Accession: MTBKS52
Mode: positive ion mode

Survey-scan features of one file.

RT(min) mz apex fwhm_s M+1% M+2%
10.92 130.967 4.9e1 23 - -
10.92 111.983 2.1e1 3 - -
10.92 114.975 1.3e1 4 - -
10.93 277.222 4.2e1 8 - -
10.93 112.960 1.8e1 2 - -
10.95 241.888 3.1e1 12 - -
10.95 182.985 1.9e1 5 - -
10.97 141.960 6.5e1 5 - -
10.98 139.989 5.2e1 32 - -
10.98 128.954 4.6e1 5 - -
10.98 101.073 1.5e1 5 - -
10.98 142.990 1.4e1 5 - -
10.98 186.964 6.0e1 7 - -
10.99 258.887 2.1e1 4 - -
11.00 184.987 3.9e1 10 - -
11.02 140.998 2.4e1 5 - -
11.02 111.979 1.8e1 3 - -
11.02 117.962 1.4e1 5 - -
11.04 101.069 1.6e1 14 - -
11.07 333.243 1.7e1 4 - -
11.08 143.962 3.3e1 9 - -
11.08 169.978 1.9e1 29 - -
11.10 143.958 3.7e1 5 - -
11.10 241.884 3.6e1 8 - -
11.12 130.968 3.3e1 4 - -
11.12 112.518 1.8e1 13 - -
11.13 115.967 2.6e1 19 - -
11.13 117.959 1.6e1 5 - -
11.14 141.962 6.7e1 4 - -
11.14 111.981 2.3e1 10 - -
11.14 100.012 1.4e1 17 - -
11.15 142.988 1.3e1 6 - -
11.15 113.015 2.3e1 10 - -
11.16 128.951 5.6e1 17 - -
11.16 112.961 1.7e1 6 - -
11.16 333.241 1.7e1 4 - -
11.16 159.969 1.4e1 4 - -
11.16 301.217 1.4e1 6 - -
11.18 110.018 5.2e1 85 - -
11.20 333.248 2.1e1 4 - -
